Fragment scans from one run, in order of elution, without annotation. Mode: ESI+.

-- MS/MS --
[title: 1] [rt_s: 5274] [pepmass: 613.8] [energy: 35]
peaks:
381.0  39
384.3  71
547.9  67
554.4  41
568.7  100
595.4  71

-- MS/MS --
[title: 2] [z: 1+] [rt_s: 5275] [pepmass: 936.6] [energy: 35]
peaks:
438.7  17
583.8  28
769.3  19
918.0  46
919.3  100

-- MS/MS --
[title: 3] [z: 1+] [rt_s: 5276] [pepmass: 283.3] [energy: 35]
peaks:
83.0  9
109.1  3
121.2  5
123.2  8
125.0  4
128.7  5
135.2  10
147.0  3
166.8  6
169.3  6
181.3  5
185.3  4
195.1  7
199.3  4
205.4  4
211.2  3
225.3  9
227.2  3
237.2  2
239.1  4
247.2  29
265.2  100

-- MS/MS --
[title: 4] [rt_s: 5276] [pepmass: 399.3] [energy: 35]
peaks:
135.0  10
151.1  9
184.0  12
210.7  10
213.1  16
223.0  11
227.0  6
249.1  10
253.1  48
254.3  20
255.0  9
267.6  30
269.3  31
277.4  44
279.1  62
293.4  10
338.1  28
350.4  11
363.6  10
375.7  10
381.3  100
382.6  5

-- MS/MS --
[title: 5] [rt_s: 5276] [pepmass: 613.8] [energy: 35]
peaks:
426.0  40
442.2  19
525.4  100
551.3  19
576.8  14

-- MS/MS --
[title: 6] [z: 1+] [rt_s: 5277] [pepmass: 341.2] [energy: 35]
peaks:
143.1  3
245.2  3
247.3  5
295.3  2
305.3  5
323.2  100

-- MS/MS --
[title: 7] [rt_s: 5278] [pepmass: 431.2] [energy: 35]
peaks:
166.8  34
185.1  25
195.2  56
263.1  62
281.4  52
309.3  87
311.7  47
321.0  28
324.2  26
325.2  15
329.3  21
359.3  47
367.3  41
369.5  44
371.4  58
372.5  39
382.3  24
385.4  100
390.3  49
395.4  22
412.7  16
413.3  33

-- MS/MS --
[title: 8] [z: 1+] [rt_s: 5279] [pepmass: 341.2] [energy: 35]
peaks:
183.1  3
247.2  7
295.2  2
323.3  100

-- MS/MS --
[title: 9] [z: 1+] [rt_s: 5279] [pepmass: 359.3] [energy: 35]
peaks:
94.0  4
136.5  3
164.7  2
186.8  10
221.3  7
242.3  9
247.6  4
251.3  25
265.4  15
273.4  4
316.2  2
323.3  11
327.9  4
340.8  9
341.4  100

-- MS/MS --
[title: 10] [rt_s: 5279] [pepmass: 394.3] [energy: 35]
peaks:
177.0  12
205.9  15
243.1  10
246.0  13
323.2  21
327.2  12
334.3  24
341.4  63
353.1  26
363.2  52
376.4  100
377.1  8
390.6  20

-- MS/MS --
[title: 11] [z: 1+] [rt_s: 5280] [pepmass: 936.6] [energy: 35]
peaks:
308.9  95
311.2  97
353.2  59
446.0  28
735.4  42
769.6  65
816.5  79
857.1  46
901.1  42
919.2  41
920.4  100

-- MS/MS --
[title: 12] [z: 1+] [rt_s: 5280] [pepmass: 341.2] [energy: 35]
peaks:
121.1  2
143.0  4
247.2  6
305.2  3
323.3  100
325.1  2
341.2  2

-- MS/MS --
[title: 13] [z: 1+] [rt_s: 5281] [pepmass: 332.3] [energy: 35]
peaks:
112.9  8
149.2  48
165.3  24
169.0  15
180.9  20
185.0  16
197.1  29
203.3  15
215.1  45
221.4  18
225.2  17
226.6  17
239.2  41
241.4  9
279.5  46
282.7  21
287.3  14
291.7  34
297.1  26
301.2  29
313.9  74
315.0  100

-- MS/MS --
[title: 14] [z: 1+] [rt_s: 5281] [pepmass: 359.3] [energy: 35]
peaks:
149.2  2
222.7  3
243.0  2
247.4  3
251.2  21
265.4  12
303.0  2
307.7  2
312.7  2
315.2  8
323.3  8
341.3  100
359.3  3

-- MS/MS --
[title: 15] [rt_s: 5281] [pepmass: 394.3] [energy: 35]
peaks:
117.2  15
164.3  23
213.2  13
246.2  70
283.1  19
320.5  68
328.9  37
332.6  53
334.5  35
335.2  16
336.4  26
344.9  18
348.4  27
350.5  50
357.2  100
359.3  16
362.9  21
373.2  19
376.1  65
376.9  90
379.2  32

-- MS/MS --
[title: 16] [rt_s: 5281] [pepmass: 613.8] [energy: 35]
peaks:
207.0  11
358.2  9
393.9  21
425.5  11
435.4  42
469.2  27
481.4  25
497.0  18
533.1  15
535.5  34
568.2  19
573.0  22
577.8  16
595.3  100
596.3  46
597.4  65

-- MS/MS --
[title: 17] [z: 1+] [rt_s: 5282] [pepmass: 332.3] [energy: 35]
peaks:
108.9  6
135.0  25
155.1  14
165.0  16
181.3  6
184.1  8
185.2  7
213.3  20
215.3  7
226.9  16
243.0  19
247.3  6
255.1  10
261.2  13
266.8  6
269.2  6
279.3  49
283.2  30
288.1  9
297.2  20
301.0  8
314.9  100

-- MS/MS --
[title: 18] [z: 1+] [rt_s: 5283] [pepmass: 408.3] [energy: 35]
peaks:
172.3  39
247.2  11
256.8  13
285.4  25
341.4  62
359.5  38
367.0  38
390.0  100
390.9  61
391.5  37

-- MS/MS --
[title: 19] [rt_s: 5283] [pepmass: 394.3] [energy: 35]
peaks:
196.1  27
228.5  19
243.3  23
275.0  42
300.3  19
317.3  79
325.3  12
333.5  19
334.3  21
338.5  42
341.2  83
343.4  40
345.2  44
356.4  57
362.9  41
376.3  93
377.5  100

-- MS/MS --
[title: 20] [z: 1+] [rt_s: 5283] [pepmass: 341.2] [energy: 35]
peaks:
90.3  5
155.0  6
301.3  6
307.4  4
324.7  5
325.4  100

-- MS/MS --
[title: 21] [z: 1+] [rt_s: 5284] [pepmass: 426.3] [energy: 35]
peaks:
148.4  16
172.3  18
245.1  22
254.3  12
265.4  14
268.1  8
273.5  9
325.4  12
330.2  9
336.2  25
339.3  60
343.1  49
362.3  13
366.3  22
372.1  16
377.0  10
382.9  21
385.0  15
390.2  9
407.8  86
408.5  100
409.3  29

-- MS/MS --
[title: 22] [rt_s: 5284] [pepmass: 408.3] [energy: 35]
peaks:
157.1  18
161.3  11
167.1  11
172.2  25
187.1  7
194.9  18
249.0  8
256.3  8
284.3  6
313.3  7
321.2  18
327.2  10
335.6  6
337.5  12
343.3  33
346.5  7
355.4  5
372.7  16
389.9  60
390.7  100
391.5  32
408.5  10

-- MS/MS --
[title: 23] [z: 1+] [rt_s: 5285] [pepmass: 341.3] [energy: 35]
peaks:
153.2  5
297.2  3
298.2  3
301.4  2
307.2  4
325.3  100

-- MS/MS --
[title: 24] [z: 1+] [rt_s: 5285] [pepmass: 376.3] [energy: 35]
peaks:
169.1  9
229.2  16
270.8  8
281.3  3
298.9  7
313.1  8
327.2  15
334.3  31
341.0  100
358.4  39
359.1  50

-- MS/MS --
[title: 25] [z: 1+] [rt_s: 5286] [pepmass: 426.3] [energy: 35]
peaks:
147.3  28
229.5  22
312.5  93
317.4  15
339.6  25
357.4  23
366.6  100
408.4  87

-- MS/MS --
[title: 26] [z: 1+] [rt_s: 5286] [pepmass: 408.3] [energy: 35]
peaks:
181.3  15
184.3  14
185.2  11
197.2  20
209.2  18
281.4  26
296.7  12
312.3  16
325.1  16
340.0  20
341.3  53
342.8  15
347.3  9
356.9  21
359.0  27
361.4  35
363.2  14
372.8  72
377.1  18
386.6  43
390.2  100
391.2  77

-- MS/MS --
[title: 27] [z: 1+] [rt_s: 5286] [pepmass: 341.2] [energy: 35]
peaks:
240.3  3
249.4  3
283.4  2
293.4  3
301.5  2
307.3  4
325.3  100
326.1  3

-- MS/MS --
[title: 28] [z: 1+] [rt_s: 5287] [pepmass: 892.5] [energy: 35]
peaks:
251.1  80
321.4  29
327.5  51
395.2  33
523.5  13
591.6  60
595.2  42
725.6  38
771.2  74
848.4  48
857.9  71
875.3  100

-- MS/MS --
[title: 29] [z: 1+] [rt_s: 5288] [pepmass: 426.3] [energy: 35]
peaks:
155.2  28
171.3  43
184.0  44
235.1  14
281.5  37
309.2  71
318.1  24
341.8  54
351.2  58
357.4  29
363.3  65
377.2  32
383.1  57
384.3  50
390.8  46
404.4  46
408.1  97
409.3  100

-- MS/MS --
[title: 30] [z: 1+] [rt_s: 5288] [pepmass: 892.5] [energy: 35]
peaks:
264.9  5
329.1  5
353.3  2
373.6  4
403.4  3
417.1  4
419.2  8
507.6  4
567.3  2
593.4  9
611.4  4
671.4  5
681.7  3
699.2  4
743.5  6
771.1  2
772.8  3
849.1  4
858.0  8
875.3  100

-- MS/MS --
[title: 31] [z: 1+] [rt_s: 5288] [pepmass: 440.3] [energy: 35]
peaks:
144.8  25
190.9  10
201.0  33
208.9  17
210.9  20
213.3  17
229.4  10
258.1  14
271.1  31
288.9  12
333.6  15
339.6  24
346.1  20
366.3  9
369.5  10
394.1  14
404.3  33
410.4  18
421.4  31
422.2  100
423.1  27
438.4  15

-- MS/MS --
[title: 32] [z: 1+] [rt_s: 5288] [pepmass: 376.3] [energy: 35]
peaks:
110.8  10
122.7  6
145.0  8
163.1  9
205.3  10
208.9  7
223.4  17
249.2  10
260.7  18
265.3  7
298.1  16
300.4  10
313.1  9
315.8  8
325.3  11
327.2  37
341.2  100
345.0  33
348.4  11
356.8  23
358.0  21
359.3  81

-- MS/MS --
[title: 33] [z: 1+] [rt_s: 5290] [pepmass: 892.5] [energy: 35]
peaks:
391.7  22
637.0  37
657.6  32
771.3  13
861.0  11
875.4  100

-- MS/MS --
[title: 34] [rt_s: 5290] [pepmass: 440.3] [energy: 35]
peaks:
137.2  52
196.1  18
217.2  15
225.2  66
239.2  17
283.4  35
295.1  33
309.0  23
355.0  86
370.4  25
377.4  20
379.4  100
411.3  63
422.6  86

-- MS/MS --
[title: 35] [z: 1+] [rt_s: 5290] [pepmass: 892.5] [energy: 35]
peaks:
397.2  8
605.5  10
843.8  19
876.3  100

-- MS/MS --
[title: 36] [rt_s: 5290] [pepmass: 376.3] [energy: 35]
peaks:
154.1  20
161.1  6
173.0  10
180.1  18
195.2  4
208.8  9
213.0  8
223.2  5
231.3  13
234.1  13
239.1  15
242.4  9
255.1  20
280.9  7
286.3  6
324.9  18
341.3  100
344.4  10
345.4  5
357.7  23
358.9  11
366.6  6

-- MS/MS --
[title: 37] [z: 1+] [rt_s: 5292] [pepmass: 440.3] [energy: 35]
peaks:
135.2  15
158.1  33
170.1  70
214.9  19
233.3  43
259.9  39
318.3  29
349.7  52
366.0  50
404.4  29
405.0  19
418.2  44
422.2  100
423.5  23
425.1  24

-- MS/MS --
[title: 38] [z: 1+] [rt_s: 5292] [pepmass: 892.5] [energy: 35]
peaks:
311.1  11
674.6  9
715.0  8
770.6  5
772.3  21
830.9  14
875.4  22
876.5  100

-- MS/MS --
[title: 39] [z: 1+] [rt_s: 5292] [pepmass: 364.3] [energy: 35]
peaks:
133.1  11
303.6  15
328.8  65
335.5  40
336.1  69
346.3  100

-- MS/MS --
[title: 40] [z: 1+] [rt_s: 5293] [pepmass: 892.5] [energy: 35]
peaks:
249.2  15
296.2  5
758.8  6
772.3  23
876.3  100

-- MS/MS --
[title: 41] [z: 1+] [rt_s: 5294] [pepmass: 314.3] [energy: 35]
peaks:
127.2  4
161.0  3
265.2  4
273.2  4
279.1  5
296.1  13
297.1  100

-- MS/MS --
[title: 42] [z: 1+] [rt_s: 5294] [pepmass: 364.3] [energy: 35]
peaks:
106.8  6
122.9  8
124.6  8
150.8  8
221.0  19
261.8  8
264.4  27
265.9  7
329.2  12
333.2  41
346.6  100
353.9  12

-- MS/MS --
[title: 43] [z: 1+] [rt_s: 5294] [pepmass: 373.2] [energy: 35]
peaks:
108.7  5
121.1  8
122.9  4
172.7  8
184.2  13
197.0  6
207.0  4
209.1  14
238.8  4
251.4  4
257.3  6
271.3  6
279.2  27
281.2  41
309.3  4
312.2  4
327.3  16
331.7  8
332.3  6
337.4  19
355.3  100
356.1  13

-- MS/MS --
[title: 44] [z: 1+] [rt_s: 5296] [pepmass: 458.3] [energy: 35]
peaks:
191.0  7
199.0  9
207.0  6
216.0  16
269.1  5
278.4  10
281.9  7
295.3  7
307.1  6
331.0  9
353.5  10
369.2  5
386.6  9
408.2  8
409.4  14
412.2  23
416.2  7
419.7  6
422.1  8
423.5  9
426.8  18
439.8  100

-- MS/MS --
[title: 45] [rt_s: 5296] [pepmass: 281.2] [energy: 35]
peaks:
95.1  3
111.2  4
113.1  3
119.2  3
137.4  5
138.9  6
143.3  4
149.0  6
163.2  6
165.1  3
179.0  3
182.8  3
197.1  7
207.1  3
210.2  3
223.1  23
225.1  4
235.3  7
239.3  13
245.3  43
263.2  100
264.9  3

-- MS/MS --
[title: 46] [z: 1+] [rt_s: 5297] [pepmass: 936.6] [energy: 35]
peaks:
295.3  21
364.0  65
593.3  100
739.4  21
854.7  52
919.4  17
924.7  47

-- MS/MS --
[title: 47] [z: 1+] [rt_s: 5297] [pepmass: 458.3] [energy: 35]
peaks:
190.8  22
240.7  11
261.4  29
324.3  12
360.6  34
386.2  20
409.2  56
422.9  20
423.8  30
428.1  63
439.8  100
441.6  10

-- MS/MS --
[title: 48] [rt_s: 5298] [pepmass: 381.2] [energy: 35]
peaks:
135.0  2
199.1  4
219.3  3
237.0  8
243.6  6
275.6  3
293.1  8
294.2  3
296.9  7
299.3  4
307.2  6
309.2  3
311.3  3
321.2  6
327.2  4
335.3  17
336.8  6
343.0  3
361.4  3
363.2  100
363.9  3
365.0  6

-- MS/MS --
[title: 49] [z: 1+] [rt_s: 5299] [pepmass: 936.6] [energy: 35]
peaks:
549.4  47
551.1  10
790.6  23
813.1  51
815.4  46
832.7  23
872.3  13
877.1  9
900.2  16
919.4  100

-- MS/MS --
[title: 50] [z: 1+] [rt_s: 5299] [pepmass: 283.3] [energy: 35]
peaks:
95.0  3
98.9  4
105.0  3
109.0  9
121.2  7
123.1  7
132.9  4
135.1  10
143.0  7
149.3  5
151.0  3
153.0  8
163.3  9
165.0  8
191.2  8
221.2  5
225.2  20
227.4  3
239.2  3
247.2  40
262.2  5
265.2  100

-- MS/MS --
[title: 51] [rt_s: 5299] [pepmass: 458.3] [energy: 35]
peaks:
179.1  19
222.9  75
258.5  25
281.2  98
323.4  42
331.3  43
353.1  94
358.6  32
412.2  38
427.3  92
440.9  100

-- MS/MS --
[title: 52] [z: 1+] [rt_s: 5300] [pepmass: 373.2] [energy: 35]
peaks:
167.1  3
179.8  4
183.1  4
201.1  4
209.2  5
225.5  7
241.1  4
265.1  23
274.9  4
276.8  6
279.3  42
281.4  17
285.1  6
287.1  4
299.4  5
309.5  4
310.5  3
313.3  10
320.9  3
332.0  4
355.3  100
356.3  4

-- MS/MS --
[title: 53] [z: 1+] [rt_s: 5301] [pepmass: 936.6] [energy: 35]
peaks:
311.4  2
373.4  2
428.9  3
447.6  5
605.0  4
743.1  4
787.4  4
854.3  6
891.5  5
919.3  100

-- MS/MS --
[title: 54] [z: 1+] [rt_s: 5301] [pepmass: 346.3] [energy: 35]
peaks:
121.1  8
137.1  18
159.1  7
163.3  17
169.0  27
188.5  11
207.3  18
211.2  15
213.0  19
223.3  7
225.3  10
237.2  17
241.3  13
248.2  11
251.2  24
275.0  9
279.2  21
293.2  17
310.8  31
314.9  17
328.1  100
329.1  100

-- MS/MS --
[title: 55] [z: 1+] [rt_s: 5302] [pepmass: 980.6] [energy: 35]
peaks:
281.1  4
313.2  8
352.8  10
373.3  27
440.9  4
459.1  12
487.0  6
489.5  29
529.1  7
534.9  3
574.7  12
592.7  18
623.8  5
755.6  6
832.4  7
855.5  6
859.1  18
875.5  4
962.0  7
963.4  100

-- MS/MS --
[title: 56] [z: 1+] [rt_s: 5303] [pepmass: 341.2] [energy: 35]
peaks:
157.1  2
247.3  3
305.2  3
323.3  100

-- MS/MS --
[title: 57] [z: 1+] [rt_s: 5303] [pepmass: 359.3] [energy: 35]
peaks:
207.2  2
247.5  4
251.2  29
265.0  3
265.6  3
288.7  2
315.3  5
318.0  2
323.2  7
341.3  100
342.4  2

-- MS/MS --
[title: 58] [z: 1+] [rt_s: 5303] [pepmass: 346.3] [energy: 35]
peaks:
151.1  13
152.8  12
169.2  15
193.5  8
197.1  15
199.1  6
213.1  8
225.1  10
227.2  17
237.3  6
242.8  9
261.3  7
265.4  9
279.3  83
293.2  15
297.4  8
305.4  9
309.0  7
310.4  23
327.4  9
328.2  100
329.0  38

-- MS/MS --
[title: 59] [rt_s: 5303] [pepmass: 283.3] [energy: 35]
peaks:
95.1  4
97.0  4
101.0  4
108.9  4
115.0  3
121.0  6
123.1  5
129.1  5
135.1  12
137.2  3
151.1  3
164.9  5
191.2  10
207.0  3
217.1  3
219.5  3
225.0  14
239.2  4
247.2  30
265.2  100
267.0  3
268.0  3

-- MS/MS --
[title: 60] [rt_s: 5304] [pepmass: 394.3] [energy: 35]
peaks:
143.2  7
149.4  10
182.7  6
200.1  4
214.8  4
237.0  3
246.7  4
262.5  6
283.9  3
305.2  6
308.7  4
323.1  4
333.3  4
336.5  4
339.1  5
345.2  10
353.4  5
356.2  4
359.4  4
376.3  100
377.3  69
385.3  7

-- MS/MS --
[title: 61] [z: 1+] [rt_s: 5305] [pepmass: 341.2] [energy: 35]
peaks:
157.1  2
183.0  3
247.2  6
295.4  3
305.2  2
323.2  100

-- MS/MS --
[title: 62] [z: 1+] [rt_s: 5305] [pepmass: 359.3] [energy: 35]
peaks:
133.1  2
167.1  4
213.0  3
225.1  2
233.3  2
251.2  18
265.3  18
283.2  5
315.4  3
339.1  6
341.3  100

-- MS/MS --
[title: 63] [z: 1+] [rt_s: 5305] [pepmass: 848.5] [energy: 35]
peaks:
264.8  8
282.9  4
295.0  3
311.3  3
315.2  8
357.2  8
365.2  4
381.3  4
385.3  8
397.0  3
416.8  13
463.1  10
505.3  9
637.2  6
655.3  7
699.5  6
727.5  4
743.2  18
806.4  3
829.3  8
830.1  4
831.4  100

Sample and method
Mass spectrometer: LTQ-FT (Thermo Fisher Scientific)
Sample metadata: blank or medium control
Data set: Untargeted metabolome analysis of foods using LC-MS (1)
